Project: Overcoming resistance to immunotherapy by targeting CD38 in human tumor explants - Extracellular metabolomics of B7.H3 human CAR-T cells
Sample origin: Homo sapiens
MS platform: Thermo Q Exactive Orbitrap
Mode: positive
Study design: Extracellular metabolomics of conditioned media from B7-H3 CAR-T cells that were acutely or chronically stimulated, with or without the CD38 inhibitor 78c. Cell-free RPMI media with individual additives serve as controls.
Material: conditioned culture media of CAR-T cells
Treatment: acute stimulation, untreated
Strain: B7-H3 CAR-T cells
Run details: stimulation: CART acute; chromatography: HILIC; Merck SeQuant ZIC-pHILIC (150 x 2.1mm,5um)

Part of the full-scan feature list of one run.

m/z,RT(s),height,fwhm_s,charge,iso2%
260.088,672,3.5e5,12,-,-
315.152,673,2.6e6,14,1,-
210.061,673,1.2e6,9,-,-
203.140,673,3.9e5,8,-,-
130.123,673,3.3e5,13,-,-
340.087,674,2.1e6,14,1,-
323.156,674,1.5e6,13,1,-
126.055,674,1.1e6,214,-,-
248.077,674,8.1e5,10,-,-
231.011,674,4.0e5,22,-,-
414.952,674,3.6e5,17,-,-
200.056,674,3.4e5,10,-,-
296.098,674,3.3e5,14,-,-
362.069,676,9.4e5,13,1,-
231.098,676,2.8e5,14,-,-
392.970,676,2.6e5,16,-,-
291.130,677,2.8e6,10,1,-
112.087,677,2.3e6,34,-,-
252.993,677,1.1e6,20,-,-
369.101,677,6.2e5,10,-,-
203.159,677,3.8e5,16,-,-
419.079,677,3.1e5,12,-,-
181.009,678,6.9e5,38,-,-
158.129,678,5.2e5,17,-,-
157.080,678,4.3e5,56,-,-
295.114,678,2.7e5,16,-,-
292.066,678,2.7e5,12,-,-
120.045,678,2.5e5,13,-,-
138.055,679,1.4e6,13,1,-
204.148,679,1.1e6,16,-,-
172.108,679,4.1e5,15,-,-
234.122,680,3.8e5,12,-,-
300.108,681,1.0e6,12,1,-
258.061,681,3.1e5,12,-,-
436.933,681,2.8e5,16,-,-
309.129,683,2.0e6,10,-,-
342.140,683,1.1e6,5,-,-
299.037,683,7.3e5,12,-,-
417.064,685,3.7e5,12,-,-
225.016,685,2.9e5,10,-,-
292.119,685,2.8e5,9,-,-
283.019,686,4.6e5,12,-,-
243.027,686,3.1e5,12,-,-
221.150,687,5.8e5,12,-,-
127.039,687,4.0e5,14,-,-
427.096,687,2.6e5,10,-,-
187.000,688,3.1e5,9,-,-
247.056,688,2.7e5,9,-,-
329.047,690,1.6e6,12,1,10
434.107,690,7.9e5,10,1,-
452.081,690,7.1e5,12,1,-
236.124,690,3.3e5,15,-,-
467.138,690,2.8e5,12,-,-
341.047,691,4.9e5,11,-,-
381.065,693,6.3e5,12,-,-
305.146,693,3.1e5,12,-,-
295.094,694,1.9e6,13,-,-
464.130,694,1.0e6,13,1,-
392.056,694,4.7e5,12,-,-
411.111,694,4.1e5,14,-,-
273.072,694,2.9e5,12,-,-
145.061,695,7.1e5,19,-,-
130.098,698,2.9e6,29,-,-
276.155,699,8.4e5,11,1,-
499.225,699,3.3e5,14,1,-
192.050,702,8.3e5,9,-,-
234.077,702,6.5e5,59,-,-
225.124,702,2.7e5,35,-,-
293.102,704,4.0e5,13,-,-
173.104,706,1.2e6,12,1,-
291.155,707,6.8e5,27,1,-
331.148,707,5.7e5,28,-,-
273.145,707,4.6e5,25,-,-
128.954,707,2.6e5,20,-,-
413.140,707,2.6e5,21,-,-
201.984,712,1.3e6,12,-,-
238.038,712,4.9e5,11,-,-
319.161,713,2.0e6,12,1,-
619.167,717,2.5e6,12,1,10
307.077,717,2.9e5,11,-,-
641.150,717,2.9e5,11,1,-
147.113,718,7.7e5,18,1,-
123.040,720,1.3e6,64,1,14
195.025,720,4.1e5,8,-,-
164.067,721,7.4e5,54,1,14
317.048,725,3.6e5,20,1,-
183.965,726,4.4e5,19,-,-
249.072,726,2.9e5,12,-,-
142.939,727,9.9e5,21,-,-
252.977,730,2.6e5,13,-,-
201.040,731,2.2e6,12,1,-
312.093,731,5.1e5,12,1,-
137.983,731,5.0e5,13,-,-
133.028,731,4.6e5,9,-,-
248.022,731,3.8e5,8,-,-
657.236,732,7.1e5,41,1,7
292.103,732,6.2e5,40,1,-
183.029,732,2.7e5,12,-,-
277.055,732,2.7e5,12,-,-
274.092,733,1.2e6,32,1,-
353.998,733,2.8e5,11,1,17
210.061,734,3.2e5,11,-,-
297.057,737,6.5e5,15,1,15
256.030,739,5.5e5,14,1,-
215.016,740,1.3e6,8,1,-
262.888,740,6.9e5,20,-,-
164.921,744,3.7e5,26,-,-
315.152,749,1.5e6,16,1,-
191.139,749,9.5e5,14,1,-
155.079,749,8.2e5,15,-,-
134.094,749,4.9e5,16,-,-
70.065,750,2.9e6,16,1,-
128.071,750,2.5e6,5,-,-
118.086,750,2.1e6,7,-,-
104.071,750,1.0e6,9,-,-
177.087,750,4.6e5,15,1,-
157.097,750,2.7e5,19,-,-
400.089,751,9.4e5,13,1,-
265.187,751,3.4e5,9,-,-
177.061,752,1.2e6,14,1,-
116.067,752,6.2e5,13,-,-
133.093,752,5.9e5,13,-,-
344.185,752,3.8e5,14,-,-
162.076,753,1.5e6,311,-,-
163.108,753,4.8e5,19,-,-
382.079,753,3.1e5,14,1,-
319.077,756,3.8e5,11,-,-
116.074,756,3.5e5,19,-,-
133.101,756,2.6e5,15,-,-
255.098,757,3.3e5,31,1,-
156.077,758,3.2e6,19,-,-
189.135,758,2.0e6,20,1,-
313.016,763,2.8e5,9,-,-
289.151,764,5.7e5,32,-,-
142.948,764,3.7e5,51,-,-
144.102,765,6.1e5,19,1,-
130.086,770,2.7e6,15,1,-
128.954,771,5.6e5,50,-,-
261.121,771,3.2e5,50,1,-
446.095,776,8.5e5,13,1,-
203.150,776,7.4e5,18,1,-
428.084,776,6.8e5,24,1,-
451.050,776,2.8e5,14,-,-
433.040,776,2.6e5,17,-,-
309.079,777,7.2e5,12,1,-
473.033,777,2.8e5,14,1,-
319.161,780,1.5e6,30,-,-
398.074,780,3.1e5,21,-,-
166.071,789,1.1e6,37,-,-
229.130,790,6.9e5,27,-,-
171.113,796,2.9e6,99,-,-
104.071,796,1.9e6,47,1,-
124.087,796,7.0e5,108,-,-
133.105,796,4.0e5,84,-,-
168.139,796,3.8e5,88,-,-
155.107,796,2.7e5,87,-,-
145.061,797,1.9e6,19,1,-
114.092,797,1.8e6,87,-,-
487.214,797,6.5e5,15,1,-
165.088,797,4.9e5,72,-,-
325.161,798,9.5e5,16,1,-
110.071,798,5.7e5,73,-,-
337.172,801,2.4e6,81,1,-
104.071,801,1.6e6,35,-,-
137.104,802,1.9e6,6,-,-
189.135,802,8.8e5,15,-,-
116.071,803,2.0e6,23,-,-
246.181,804,3.0e6,16,1,-
234.077,804,8.8e5,84,-,-
231.069,804,3.5e5,11,-,-
388.175,804,2.8e5,19,-,-
714.809,804,2.8e5,14,-,-
369.056,805,2.8e5,25,-,-
130.078,805,2.6e5,9,-,-
147.067,806,5.7e5,10,-,-
147.107,808,2.0e6,9,-,-
130.081,808,1.0e6,8,-,-
147.105,808,7.3e5,8,-,-
359.204,808,7.2e5,16,-,-
147.091,808,2.7e5,16,-,-
147.124,808,2.6e5,16,-,-
119.090,808,2.6e5,75,-,-
315.188,809,4.9e5,17,-,-
147.102,809,4.4e5,19,-,-
779.609,809,2.9e5,10,-,-
147.119,810,2.3e6,16,-,-
130.092,810,1.3e6,16,-,-
293.218,810,9.9e5,14,1,-
132.091,810,6.4e5,19,-,-
130.105,810,5.3e5,9,-,-
99.092,810,4.9e5,19,-,-
130.047,810,4.2e5,16,-,-
102.091,810,4.1e5,16,-,-
130.127,810,3.6e5,15,-,-
912.531,810,3.3e5,10,-,-
413.164,810,2.9e5,17,-,-
315.200,810,2.9e5,15,-,-
359.164,811,1.1e6,17,1,-
194.085,811,5.8e5,29,-,-
147.122,811,5.2e5,10,-,-
207.051,811,4.3e5,17,-,-
147.132,811,3.5e5,15,-,-
130.094,811,3.3e5,7,-,-
185.069,812,3.8e5,14,-,-
912.730,812,2.8e5,17,-,-
527.252,812,2.6e5,15,-,-
191.103,813,1.1e6,15,-,-
154.124,813,8.3e5,16,-,-
901.666,813,6.3e5,10,-,-
131.083,813,5.9e5,16,-,-
136.100,813,3.6e5,16,-,-
912.467,813,3.1e5,10,-,-
714.558,813,2.6e5,23,-,-
148.110,815,2.6e6,16,1,-
112.076,815,9.5e5,17,-,-
101.107,815,5.0e5,19,-,-
845.562,815,4.4e5,6,-,-
90.095,815,4.0e5,16,-,-
109.101,815,3.5e5,87,-,-
111.092,815,3.5e5,8,-,-
100.076,815,3.3e5,22,-,-
147.065,816,7.5e5,12,-,-
74.097,816,4.4e5,88,-,-
137.117,816,3.8e5,17,-,-
901.595,816,3.7e5,8,-,-
779.517,817,2.7e5,13,-,-
714.725,817,2.6e5,14,-,-
158.092,819,4.3e5,6,-,-
233.124,823,4.5e5,14,-,-
128.954,825,4.4e5,11,-,-
175.111,826,2.1e6,7,-,-
241.155,829,2.6e5,82,-,-
129.074,830,4.0e5,23,-,-
235.057,830,3.6e5,13,-,-
83.060,831,2.2e6,23,1,-
219.083,831,1.7e6,13,-,-
393.195,831,1.0e6,13,-,-
198.105,831,4.6e5,33,-,-
415.177,831,3.7e5,8,-,-
175.108,833,2.9e6,23,-,-
127.098,835,2.8e6,7,-,-
73.063,835,4.3e5,5,-,-
74.024,835,4.1e5,8,-,-
392.288,837,3.5e5,23,-,-
175.105,838,1.9e6,27,-,-
371.201,838,3.4e5,28,-,-
175.183,839,2.5e6,15,-,-
175.144,839,2.5e6,12,-,-
175.095,839,1.6e6,13,-,-
175.136,839,1.1e6,24,-,-
73.063,841,7.8e5,6,-,-
86.096,841,3.3e5,17,-,-
129.074,841,3.2e5,108,-,-
114.103,842,1.9e6,24,-,-
131.129,842,1.1e6,24,-,-
893.545,842,9.5e5,20,1,-
292.198,842,6.7e5,18,-,-
238.115,842,6.2e5,29,-,-
871.565,844,9.2e5,14,1,-
129.114,844,5.4e5,15,-,-
735.409,844,5.1e5,14,-,-
175.132,845,2.8e6,21,-,-
179.091,845,9.3e5,32,-,-
175.138,845,8.3e5,14,-,-
546.328,845,6.2e5,20,-,-
87.079,845,4.5e5,23,-,-
157.109,846,3.0e6,24,-,-
719.436,846,1.8e6,21,1,-
175.134,846,1.2e6,28,-,-
220.112,846,7.4e5,16,-,-
359.239,846,6.2e5,18,-,-
175.087,846,4.7e5,13,-,-
235.098,846,3.5e5,17,-,-
112.087,847,2.6e6,104,-,-
175.102,847,1.0e6,10,-,-
175.153,847,5.3e5,16,-,-
387.187,847,5.0e5,28,-,-
173.104,847,4.5e5,17,-,-
180.075,847,4.4e5,29,-,-
146.165,847,3.5e5,29,-,-
561.297,847,3.2e5,21,-,-
145.108,848,2.3e6,22,-,-
545.326,848,2.1e6,23,-,-
213.075,848,9.0e5,32,-,-
114.055,848,4.7e5,97,-,-
184.124,849,8.7e5,21,-,-
146.093,849,8.6e5,21,-,-
180.087,849,3.3e5,168,-,-
128.082,849,3.3e5,18,-,-
117.074,850,6.3e5,25,-,-
741.418,850,3.6e5,24,-,-
175.155,850,3.1e5,8,-,-
175.059,852,1.9e6,7,-,-
393.195,854,1.2e6,15,-,-
387.210,854,7.9e5,28,-,-
567.307,854,7.7e5,20,-,-
113.071,854,4.1e5,26,-,-
90.055,854,2.6e5,140,-,-
146.154,855,2.7e5,199,-,-
166.086,856,3.1e5,151,-,-
235.057,857,3.0e5,13,-,-
219.083,859,1.9e6,17,-,-
123.040,860,1.1e6,218,-,-
415.177,860,3.8e5,12,-,-
714.726,860,2.7e5,9,-,-
175.059,862,9.4e5,9,-,-
177.087,863,1.0e6,28,-,-
253.096,863,5.5e5,33,-,-
110.071,867,3.5e5,11,-,-
144.113,868,5.6e5,20,-,-
109.101,869,4.9e5,176,-,-
146.980,870,2.6e5,191,-,-
190.132,871,4.0e5,16,-,-
114.066,871,3.0e5,170,-,-
154.109,871,3.0e5,85,-,-
116.071,874,2.2e6,5,-,-
149.071,875,3.0e5,193,-,-
166.098,881,3.1e5,199,-,-
84.045,881,2.9e5,209,-,-
175.145,881,2.7e5,14,-,-
175.113,882,1.1e6,22,-,-
235.093,882,8.3e5,24,-,-
116.071,888,1.6e6,7,-,-
147.077,890,1.6e6,118,-,-
185.092,893,2.9e5,196,-,-
171.113,895,2.9e6,48,-,-
155.107,895,3.5e5,196,-,-
104.071,896,2.4e6,155,-,-
175.113,901,6.3e5,17,-,-
128.071,902,3.2e6,153,-,-
228.196,903,8.4e5,193,-,-
125.071,903,5.9e5,199,-,-
110.071,903,4.8e5,149,-,-
172.116,906,3.3e5,183,-,-
120.066,909,4.5e5,161,-,-
132.066,914,7.0e5,154,-,-
144.982,916,5.4e5,196,-,-
337.172,920,9.0e5,168,-,-
119.082,920,4.3e5,38,-,-
130.050,921,1.4e6,121,-,-
158.154,921,5.0e5,211,-,-
114.092,922,2.0e6,171,-,-
202.180,922,5.3e5,305,-,-
133.105,922,4.9e5,171,-,-
239.139,923,1.6e6,191,-,-
170.118,924,2.7e5,180,1,-
171.113,926,3.3e6,65,-,-
257.933,926,1.0e6,18,-,-
190.108,926,9.1e5,165,-,-
152.047,926,6.7e5,194,-,-
194.118,926,6.0e5,219,-,-
168.139,926,5.5e5,195,-,-
166.071,926,4.1e5,114,-,-
187.144,926,3.5e5,194,-,-
175.112,926,3.5e5,37,-,-
157.080,926,3.2e5,161,-,-
284.870,926,3.2e5,19,-,-
118.065,926,2.9e5,165,-,-
276.196,926,2.6e5,200,-,-
262.888,927,4.6e5,19,-,-
309.129,928,2.6e5,13,-,-
128.107,930,4.2e5,199,-,-
284.197,952,3.8e5,157,-,-
367.182,960,1.4e6,69,1,-
170.081,960,3.3e5,5,-,-
151.601,977,9.8e5,21,2,-
171.113,980,2.9e6,26,-,-
351.938,985,2.6e5,164,1,-
261.121,1002,3.7e5,150,-,-
241.155,1002,2.9e5,186,-,-
290.124,1003,3.1e5,167,-,-
322.910,1005,3.1e5,174,-,-
173.137,1008,2.6e5,191,-,-
163.072,1012,1.2e6,25,1,-
128.954,1014,2.5e6,43,-,-
244.933,1014,2.6e5,172,-,-
130.159,1018,2.7e6,199,-,-
124.087,1018,2.5e6,5,1,-
202.217,1018,9.2e5,221,-,-
200.201,1018,5.3e5,5,-,-
171.113,1024,3.2e6,44,-,-
172.133,1024,2.6e6,194,-,-
143.040,1024,1.1e6,173,-,-
197.017,1024,3.0e5,144,-,-
374.904,1026,3.9e5,100,-,-
88.076,1030,1.3e6,199,-,-
98.071,1030,7.2e5,7,-,-
74.097,1030,7.0e5,194,-,-
95.060,1030,2.8e5,74,-,-
119.040,1034,2.9e5,131,-,-
171.113,1039,2.6e6,13,-,-
144.928,1039,8.6e5,56,-,-
135.077,1043,5.4e5,20,-,-
544.247,1045,8.5e5,20,1,-
146.165,1045,3.3e5,46,-,-
250.178,1045,2.8e5,13,-,-
194.115,1046,1.2e6,17,-,-
526.236,1046,1.0e6,25,1,-
140.972,1048,5.2e5,17,-,-
180.964,1049,5.6e5,34,-,-
